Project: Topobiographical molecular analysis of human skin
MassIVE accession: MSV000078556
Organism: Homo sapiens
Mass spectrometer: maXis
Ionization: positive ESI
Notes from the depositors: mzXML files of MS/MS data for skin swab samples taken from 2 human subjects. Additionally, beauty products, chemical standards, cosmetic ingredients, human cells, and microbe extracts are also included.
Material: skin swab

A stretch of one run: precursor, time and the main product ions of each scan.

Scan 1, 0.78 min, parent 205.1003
mz	Rel. Int.
115.0549	7
117.0583	5
118.0651	7
130.0634	4
132.0790	5
143.0733	7
146.0594	35
147.0637	6
159.0907	10
170.0605	5
188.0707	100
189.0744	13

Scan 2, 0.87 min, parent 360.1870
mz	Rel. Int.
105.0330	43
106.0359	4
120.0868	4
135.0395	5
151.0574	4
163.0750	100
164.0780	14
165.0785	4
205.0938	4
221.1227	4
259.1274	5
261.1093	4
263.2374	6
271.9281	4
298.1360	5
300.0377	4
303.2112	5
315.0906	6
317.1906	4
318.1511	4
341.1812	4

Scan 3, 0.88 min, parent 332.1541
mz	Rel. Int.
103.0553	6
105.0339	35
106.0357	7
111.0759	6
120.0824	6
130.0696	6
149.0602	100
150.0632	20
161.1297	6
179.0000	8
189.9391	6
197.8994	7
209.1141	6
217.0728	6
244.1309	7
257.2455	8
270.0133	6
287.1259	7
314.1559	6

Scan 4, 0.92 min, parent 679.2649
mz	Rel. Int.
238.0643	8
269.0927	7
298.0021	7
337.1009	57
338.1020	8
365.1356	100
366.1357	34
367.1414	9
384.0200	7
418.9652	9
420.4399	9
424.1992	7
427.2706	7
470.1334	7
473.9697	8
484.2148	8
547.1169	5
575.6920	8
676.1697	8
676.2628	8

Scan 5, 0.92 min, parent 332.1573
mz	Rel. Int.
105.0341	25
106.0372	7
107.0455	6
123.0199	8
130.0696	6
138.1745	10
149.0593	100
150.0630	12
155.0300	6
157.0842	9
158.0602	6
170.9729	6
178.8963	6
183.2199	7
205.1992	6
219.1372	6
235.1037	7
268.1574	7
273.8892	6
273.9385	6
283.0201	7
303.1351	8

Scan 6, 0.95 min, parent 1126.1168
mz	Rel. Int.
130.0606	5
144.0798	5
146.0586	28
159.0943	5
188.0704	52
189.0705	15
203.9563	6
204.7693	5
204.9771	5
205.0966	100
206.0987	10
207.1018	5
239.0963	6
261.0515	5
367.9661	5
898.5545	6
922.0123	28
923.0084	6
923.9842	5
988.7526	6
1025.4956	5
1078.1716	5

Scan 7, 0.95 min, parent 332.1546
mz	Rel. Int.
96.0862	5
96.8537	6
102.0526	4
105.0326	28
106.0317	6
114.1332	5
146.0530	5
149.0595	100
150.0641	10
185.0142	4
192.0799	6
213.1736	4
214.0775	5
217.1226	5
223.0636	4
230.0699	5
257.2424	4
273.1000	4
273.1526	5
285.0085	4

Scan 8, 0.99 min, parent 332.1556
mz	Rel. Int.
105.0335	29
106.0337	6
119.0822	5
120.0650	5
143.1027	5
149.0597	100
149.9865	5
150.0618	13
167.1029	5
170.0459	6
179.0719	5
196.0966	5
215.0561	5
254.0156	5
312.1539	6
312.1820	5
314.1631	5
315.1455	4
321.0447	7

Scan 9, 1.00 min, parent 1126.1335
mz	Rel. Int.
132.0820	8
143.0694	15
146.0554	7
159.0843	6
188.0690	54
189.0733	12
205.0962	100
206.1003	13
206.1345	9
227.0802	6
765.5104	5
818.1888	6
836.0189	6
853.2686	7
899.9678	6
920.3151	8
922.0085	37
923.0202	9
943.9758	9
1019.7729	6
1091.1381	7
1107.8055	6

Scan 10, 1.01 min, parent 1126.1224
mz	Rel. Int.
118.0645	7
132.0797	5
144.0795	4
146.0612	9
159.0942	9
188.0704	50
189.0719	12
190.0726	4
205.0269	4
205.0970	100
206.1033	12
281.1866	4
568.9371	4
828.6185	4
879.5054	5
922.0077	33
922.1675	5
923.0174	9
924.0204	8
949.6378	4

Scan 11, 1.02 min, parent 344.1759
mz	Rel. Int.
105.0342	27
106.0349	5
136.0812	5
137.1317	5
140.8943	6
163.0745	100
164.0816	12
165.0810	5
183.1023	22
212.9675	5
213.0342	5
214.0890	6
298.1737	5
305.1567	5
319.1768	5
327.1262	5

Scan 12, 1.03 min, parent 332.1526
mz	Rel. Int.
105.0341	33
106.0428	11
149.0594	100
150.0010	7
150.0645	7
157.0753	7
169.0532	5
183.0288	7
196.0046	6
203.0202	6
252.9992	5
277.0672	6
287.9755	6
288.1274	5
293.1749	6
316.0547	6
330.1612	7

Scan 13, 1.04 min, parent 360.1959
mz	Rel. Int.
77.8921	5
97.9683	5
105.0331	34
106.0357	5
107.0373	5
108.9673	4
133.0549	4
145.0693	5
163.0307	4
163.0755	100
164.0805	13
164.9507	5
165.0811	5
199.0563	4
209.0623	4
282.0407	5
343.0898	5

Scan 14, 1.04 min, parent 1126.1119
mz	Rel. Int.
101.8678	6
146.0585	22
159.0889	7
188.0687	89
189.0749	13
203.0655	7
205.0972	100
206.0999	27
249.0750	6
433.9396	6
457.1519	6
463.2345	6
641.1647	6
677.9528	7
789.9772	8
880.9916	6
882.1488	6
922.0170	41
923.0035	13
932.4182	8
943.9883	7
995.4908	6

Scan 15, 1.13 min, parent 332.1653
mz	Rel. Int.
105.0337	51
106.0389	9
111.0403	8
149.0591	100
150.0607	27
155.0869	9
159.0917	8
172.1187	9
182.0939	8
188.0693	8
199.0507	9
201.1236	8
201.1687	8
223.9553	9
231.0692	8
248.9044	8
263.8248	8
267.9880	11
295.2008	10
303.1878	10
314.0607	9
330.2083	10

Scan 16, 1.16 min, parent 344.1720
mz	Rel. Int.
105.0335	54
106.0438	12
123.0839	8
163.0753	100
164.0800	14
183.0396	7
183.0974	34
183.1257	9
193.0484	7
194.0110	7
199.0592	8
222.9656	9
241.1112	9
261.0418	7
297.2200	8
308.8812	7
327.1107	6
327.2701	7
342.1257	7
342.2103	7

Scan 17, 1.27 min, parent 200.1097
mz	Rel. Int.
94.0659	5
96.9593	5
97.0651	5
107.0482	20
108.0493	6
124.0630	5
125.0616	5
128.9539	5
130.0446	6
140.0529	7
143.9888	5
148.0372	7
155.0150	5
157.0168	5
167.0745	10
167.1053	7
174.9870	5
176.9706	5
183.0557	5
184.0066	6
200.1063	100

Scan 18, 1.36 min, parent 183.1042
mz	Rel. Int.
97.9673	74
112.0125	38
114.9717	43
116.9287	43
117.9803	31
123.0397	39
125.0977	34
127.9736	38
136.9454	36
139.9856	33
141.9582	72
147.0591	31
149.0892	31
151.9727	33
157.9728	28
159.0265	39
159.9677	36
165.0893	70
170.0563	38
173.0513	33
181.0838	100

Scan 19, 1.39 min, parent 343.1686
mz	Rel. Int.
105.0340	44
106.0353	6
110.0702	5
112.1115	5
140.9888	5
160.9935	5
163.0748	100
164.0767	21
178.0728	5
183.0982	37
184.1015	6
202.0384	5
223.0933	6
224.0625	5
227.2016	6
249.1806	5
268.0890	5
269.1775	5
298.1841	5
315.1612	5
322.3999	6
324.0908	5

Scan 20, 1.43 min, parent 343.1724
mz	Rel. Int.
105.0335	43
106.0390	6
111.0821	5
155.1017	7
156.0777	7
163.0744	100
164.0804	18
165.0784	5
181.1024	7
183.0973	32
184.1003	6
239.1515	7
265.0341	6
319.1980	6
341.1810	7
341.2776	6

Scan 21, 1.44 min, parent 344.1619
mz	Rel. Int.
105.0343	37
106.0360	9
118.0904	5
125.0928	5
127.0373	7
155.0720	5
163.0742	100
164.0785	9
165.0809	5
171.0768	7
182.9481	6
183.0422	5
183.0999	23
208.0400	5
217.0932	6
233.0380	5
263.2050	5
298.0981	5
299.1873	7
326.2025	5

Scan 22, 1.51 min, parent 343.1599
mz	Rel. Int.
105.0332	27
110.0681	4
163.0752	100
164.0784	16

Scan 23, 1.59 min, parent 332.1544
mz	Rel. Int.
105.0339	26
106.0389	11
110.9753	7
126.9992	10
149.0597	100
150.0604	9
163.0409	8
167.0771	10
183.0745	11
205.0965	9
278.7079	7
293.8256	7
298.1530	8
303.1799	8
313.1979	8
315.1999	8
332.1514	8

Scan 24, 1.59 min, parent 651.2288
mz	Rel. Int.
178.0409	7
229.1418	7
287.1932	6
307.1885	7
323.2393	7
329.9553	8
337.1030	100
338.1048	14
339.1087	12
365.1279	5
396.1980	7
413.2662	7
513.0996	8
525.1276	10
533.9540	9
545.2563	7
562.4390	7

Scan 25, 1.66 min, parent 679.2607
mz	Rel. Int.
105.0307	6
195.0815	5
250.0003	6
281.0331	5
313.2155	7
335.2133	6
337.1035	54
338.1064	17
347.0569	6
350.0564	7
365.1349	100
366.1392	39
419.9424	5
423.1062	7
425.1701	6
494.1977	5
512.0327	5
559.3074	7
593.9445	5
631.6243	6
659.5411	5
662.6393	5

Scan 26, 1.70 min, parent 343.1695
mz	Rel. Int.
105.0334	33
125.0194	5
163.0757	100
164.0773	19
165.0804	15
203.0259	5
209.0624	5
217.0522	4
238.0396	5
297.0691	4
319.0667	4
321.8752	4
341.2692	4

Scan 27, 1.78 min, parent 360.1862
mz	Rel. Int.
105.0339	24
107.0846	5
150.1130	6
154.0905	6
163.0054	6
163.0762	100
164.0819	12
165.0784	6
208.1061	6
227.0427	6
251.0970	6
258.0274	6
263.0115	5
271.9477	5
299.0292	6
312.1818	12
325.2766	7
343.0715	8

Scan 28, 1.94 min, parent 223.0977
mz	Rel. Int.
99.0439	7
105.0328	12
113.9591	8
123.0773	7
130.0628	7
141.9592	7
161.0288	8
162.1105	9
163.0943	8
168.1115	8
177.1347	7
181.0838	8
182.9670	8
182.9912	7
184.0363	9
185.0412	8
189.0386	7
204.1125	8
206.1288	7
220.9925	8
221.0743	11
223.0937	100

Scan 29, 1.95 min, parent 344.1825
mz	Rel. Int.
105.0327	40
106.0385	6
129.1007	6
163.0751	100
164.0759	15
181.0490	7
185.1115	7
215.0619	5
217.0611	5
278.1274	6
299.1497	6
301.1373	5
309.1993	6
312.1046	6
318.1298	7
321.0410	5
321.1464	6
329.2227	6
330.1867	6
337.1311	7
339.6623	6
341.7029	6

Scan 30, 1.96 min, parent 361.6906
mz	Rel. Int.
105.0323	23
129.1023	18
147.0423	11
163.0751	100
164.0759	47
167.0695	14
181.0516	22
236.0620	11
239.0624	12
243.0882	15
283.1539	11
300.1444	11
308.6715	12
315.1470	11
317.1735	18
317.6547	12
335.1443	13
343.1568	16
350.1821	14
350.9313	11
357.6832	12
359.1836	14

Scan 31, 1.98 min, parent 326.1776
mz	Rel. Int.
101.0726	34
120.0802	45
129.0998	37
139.0453	34
139.1485	40
152.9942	31
165.0376	42
167.0781	29
181.0517	31
189.1671	32
198.0337	34
216.1451	31
236.1751	63
239.0685	46
247.2383	31
254.1804	40
265.1541	32
277.1434	35
280.1620	100
289.1139	31
295.1770	34
299.1841	34

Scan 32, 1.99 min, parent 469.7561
mz	Rel. Int.
120.0817	44
171.0964	24
183.1123	21
198.1233	22
229.1559	100
230.1626	34
251.0935	26
257.0862	22
258.1097	34
373.8554	23
384.9557	22
392.1873	30
436.7122	23
436.9697	21
457.9950	30
458.2520	54
458.4982	37
464.9783	37
465.2349	35
465.2957	24
465.4973	37
465.7386	34

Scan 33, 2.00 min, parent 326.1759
mz	Rel. Int.
93.0715	7
94.0486	10
95.0656	7
102.0526	8
120.0824	7
146.0530	9
164.1066	8
198.1233	7
249.1210	8
262.1546	7
268.0695	7
275.2137	7
279.1298	7
280.1653	22
282.1850	7
285.2718	17
286.3247	8
290.1156	7
291.0862	8
302.2771	8
315.2424	7
326.1719	100

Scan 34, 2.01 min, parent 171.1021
mz	Rel. Int.
92.9680	2
109.0312	5
110.0327	2
111.0059	3
111.0435	6
112.0105	2
112.0449	5
123.0795	4
126.0294	4
132.0021	2
136.9292	2
137.0619	2
141.0539	19
142.0590	4
151.0378	5
154.0304	3
155.0275	2
168.0630	2
168.9846	3
169.0487	24
169.0854	2
171.0990	100

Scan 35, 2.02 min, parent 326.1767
mz	Rel. Int.
110.0725	43
112.0904	16
120.0826	16
129.0963	20
137.1317	18
146.0578	17
156.0749	17
166.0851	18
196.0159	18
213.0691	21
221.1138	18
225.1204	18
230.1122	16
235.1373	17
253.1471	29
257.0670	18
275.3325	21
280.1644	100
283.1841	17
285.2779	24
291.1665	17
303.2909	17

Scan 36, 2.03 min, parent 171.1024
mz	Rel. Int.
107.0847	2
109.0283	5
109.0690	1
110.0264	2
111.0089	2
111.0452	3
113.0482	2
123.9701	2
125.0600	3
126.0309	2
127.0083	1
127.0374	2
127.0755	3
131.9313	1
132.0003	2
141.0545	14
142.0595	5
145.0982	2
150.0136	1
151.0463	2
169.0518	13
171.0990	100

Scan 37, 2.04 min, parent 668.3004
mz	Rel. Int.
110.0746	29
164.0378	31
166.0851	46
167.0804	47
194.0997	29
195.0780	67
212.1037	100
213.1055	40
231.1147	52
234.1048	29
240.1051	31
265.0181	30
329.1517	52
365.1291	34
370.2391	30
416.1778	33
468.1743	29
488.2970	29
503.2077	34
598.7521	34
650.2842	38
666.0634	30

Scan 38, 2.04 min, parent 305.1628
mz	Rel. Int.
81.0221	9
94.0416	36
122.0359	19
129.1009	8
133.0940	9
135.0441	8
137.0589	100
138.0626	20
149.0577	8
152.0600	10
156.0666	9
163.0461	9
181.0630	8
208.1005	9
213.0918	17
223.0815	10
228.0897	10
231.1086	8
245.1232	9
263.7152	9
271.1746	9
300.1824	10

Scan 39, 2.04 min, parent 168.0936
mz	Rel. Int.
92.9469	7
111.0081	27
111.0413	7
112.0083	8
117.0882	9
121.0541	8
125.0637	6
125.9839	13
126.0651	6
126.9612	7
131.1073	14
132.0638	7
133.0184	6
133.1147	8
139.0706	6
141.0556	50
149.1164	100
150.1192	17
151.0392	11
151.0713	6
166.0072	6
168.0914	58

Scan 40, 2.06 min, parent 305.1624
mz	Rel. Int.
94.0437	26
105.0328	7
111.0864	8
120.0829	9
122.0355	12
123.0398	7
135.0414	7
137.0600	100
138.0651	26
139.0384	8
152.0668	10
169.0712	8
181.0705	9
185.0953	7
188.0530	7
195.1362	17
219.1225	8
241.0966	7
261.2250	7
274.1295	9
277.0972	7
300.1824	7

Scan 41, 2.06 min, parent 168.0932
mz	Rel. Int.
103.0392	7
108.0312	7
109.0463	7
111.0074	13
111.0413	8
112.0462	7
117.0912	24
124.9528	8
125.0580	16
126.0301	11
129.0241	8
131.1074	20
132.0683	7
132.1131	12
133.0665	8
139.0829	11
141.0533	23
149.1166	100
150.1214	10
151.0381	14
159.0417	8
168.0900	96

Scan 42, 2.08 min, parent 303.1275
mz	Rel. Int.
94.0416	13
120.0806	6
121.0846	4
122.0358	10
129.1076	7
133.0894	5
137.0595	100
138.0632	14
149.0589	6
151.0354	6
152.0604	5
153.0690	6
171.1042	6
181.0643	7
197.1254	4
240.1448	5
241.0837	5
254.0853	4
273.1163	8

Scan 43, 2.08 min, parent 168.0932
mz	Rel. Int.
98.9529	6
103.0436	16
111.0068	11
112.0462	7
117.0888	8
125.0439	6
125.0611	10
127.0374	12
130.0084	6
131.1050	20
133.0458	7
139.0735	13
141.0560	22
142.0604	7
143.9984	7
147.0326	6
148.0761	7
149.1172	100
150.1212	25
159.9733	6
166.1481	7
168.0896	71

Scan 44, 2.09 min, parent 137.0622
mz	Rel. Int.
93.0734	5
94.0389	5
95.0578	5
98.9548	5
103.0423	8
108.9964	6
110.0576	6
112.0482	13
113.9612	5
121.0353	4
121.0518	10
122.0378	23
123.0407	6
130.0287	5
133.0206	5
135.0440	5
137.0590	100

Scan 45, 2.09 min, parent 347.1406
mz	Rel. Int.
103.0565	5
110.0361	7
119.0518	4
120.0773	6
125.0610	24
127.0408	8
129.0985	5
139.0375	8
153.0533	13
154.0635	21
154.0831	4
155.0684	6
156.0392	6
170.0602	5
184.0741	7
185.0807	100
186.0835	8
214.1122	7
221.0516	5
329.2659	5
336.7003	5
347.1386	19

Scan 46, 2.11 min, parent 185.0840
mz	Rel. Int.
95.0152	6
97.9681	9
110.0366	7
110.0702	6
113.9676	5
115.9417	5
123.0419	6
125.0239	6
125.0589	19
127.0754	6
139.0382	10
141.9609	9
145.1053	6
145.9328	6
147.0446	7
153.0555	100
154.0599	37
165.0912	9
166.0532	6
167.0668	6
170.0575	9
185.0809	54

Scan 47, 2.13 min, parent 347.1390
mz	Rel. Int.
110.0356	22
111.0417	5
123.0419	5
124.0512	5
125.0587	24
127.0383	7
139.0372	19
140.0342	4
153.0555	14
154.0616	16
155.0657	6
164.0759	5
170.0554	5
185.0806	100
186.0854	11

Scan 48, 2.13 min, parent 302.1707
mz	Rel. Int.
120.0818	5
122.0378	4
137.0599	100
138.0616	8
171.1082	5
242.0960	4
273.1118	6
283.1733	17
285.1144	5

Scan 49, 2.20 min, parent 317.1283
mz	Rel. Int.
105.0346	24
149.0596	99
150.0646	30
167.0718	21
171.0984	21
179.0267	15
185.0802	20
194.0582	42
195.0649	21
197.0808	100
198.0847	15
205.0438	16
209.0801	94
219.0974	14
220.0725	15
227.0915	33
235.1013	14
251.0899	42
259.0666	15
263.0900	53
281.1031	42
282.1014	15

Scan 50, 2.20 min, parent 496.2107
mz	Rel. Int.
133.0495	10
150.0749	13
153.0551	26
154.0622	23
170.0525	8
177.0633	8
185.0809	100
186.0826	9
186.1111	8
194.0573	10
197.0798	16
209.0809	28
227.0877	33
251.0944	10
264.0898	9
281.1009	35
299.1109	22
317.1196	30
329.1238	10
347.1311	23
453.1302	19
464.0140	8

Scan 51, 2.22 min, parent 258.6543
mz	Rel. Int.
94.0737	44
105.0687	70
112.0904	46
116.0724	87
122.0405	50
133.0658	83
137.0590	78
137.0898	46
143.0753	43
163.0157	43
163.0766	43
179.1119	46
182.0940	44
183.1011	43
193.0982	50
194.1303	48
215.2011	56
242.1334	67
244.1404	48
254.1624	72
257.1000	100
257.1404	94

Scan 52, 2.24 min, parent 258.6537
mz	Rel. Int.
105.0708	51
115.1146	36
120.0797	63
137.0608	49
165.0917	38
183.1006	100
193.1368	55
195.0788	45
209.1056	33
210.1189	55
214.9949	34
221.0369	33
221.1132	34
223.1363	33
239.1241	51
240.1288	49
241.1071	43
242.1413	59
242.1869	41
254.1564	34
257.0994	70
257.1386	50

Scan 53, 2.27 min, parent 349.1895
mz	Rel. Int.
107.0468	16
116.9846	16
125.0584	22
154.0591	23
165.1245	18
185.0807	100
193.1148	17
197.1338	15
211.0758	23
216.1218	24
219.0784	15
229.0697	17
257.1468	15
268.0696	16
275.1642	15
295.1942	18
296.1842	26
300.0411	16
314.1965	21
327.1609	17
331.1051	17
340.6636	15

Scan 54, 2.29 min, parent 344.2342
mz	Rel. Int.
105.0340	39
106.0360	6
133.0860	61
134.0888	15
153.0581	4
163.0751	73
164.0789	9
177.1105	29
215.1035	6
221.1392	8
230.0910	5
239.1521	7
247.1258	8
283.1764	7
309.1888	5
327.2016	100
328.2014	17
329.2033	8

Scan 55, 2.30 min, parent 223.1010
mz	Rel. Int.
105.0267	29
117.0663	29
122.0339	30
123.0817	39
123.1154	100
125.0662	29
125.0995	38
131.0488	30
137.0608	62
141.9601	32
151.0769	32
158.9983	32
161.1297	30
163.1197	36
169.0905	30
172.9912	33
174.0441	33
184.9303	30
188.7899	30
207.1415	39
213.0778	42
219.0195	33

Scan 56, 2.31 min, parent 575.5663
mz	Rel. Int.
120.0780	77
167.0666	38
186.1206	49
201.0559	36
203.0939	36
215.1307	58
229.1298	36
254.0852	39
305.1601	49
309.1607	38
337.1079	100
360.6941	43
365.1395	94
394.2334	65
427.7365	39
497.6073	38
533.9402	45
541.9232	39
543.7438	42
550.6136	41
567.6477	39
572.9755	42

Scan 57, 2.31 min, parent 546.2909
mz	Rel. Int.
207.1233	22
213.1250	28
214.1219	21
215.1164	43
235.1232	39
237.1661	30
314.1649	61
323.1443	24
332.1730	38
337.1018	41
370.2350	26
395.8696	23
426.6638	21
429.2241	26
434.2340	22
436.1960	25
460.2096	22
489.2022	27
526.9785	22
540.9301	40
544.2705	29
546.2875	100

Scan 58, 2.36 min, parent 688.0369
mz	Rel. Int.
183.1481	49
294.1768	42
352.1851	43
355.1769	48
415.2331	42
435.2787	42
449.2322	49
501.5888	68
506.9282	43
507.2570	100
534.6251	46
543.6929	49
547.2591	57
549.6064	97
549.9604	43
550.6091	43
560.7663	43
587.0496	43
611.0018	48
677.7215	65
683.7447	45
685.6730	49

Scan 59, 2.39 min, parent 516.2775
mz	Rel. Int.
112.0819	9
120.0806	19
159.0923	9
188.0704	54
189.0757	11
205.0963	100
206.0994	17
211.1404	9
337.1002	17
369.1148	10
415.2278	15
437.2259	13
448.8866	13
458.2452	16
464.9945	12
465.2478	19
492.2518	10
497.5918	10
498.2550	10
511.5274	12
511.7634	10
514.7765	10

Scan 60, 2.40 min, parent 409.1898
mz	Rel. Int.
111.0486	32
124.0407	62
132.1002	34
144.0652	35
166.0942	35
192.1101	32
221.0841	42
225.0517	34
227.1715	35
236.0222	32
241.1361	34
250.0651	58
251.0741	46
265.0664	38
268.0772	100
269.0143	34
291.1188	41
296.0999	38
326.1702	38
348.1987	34
380.9476	44
407.1883	93
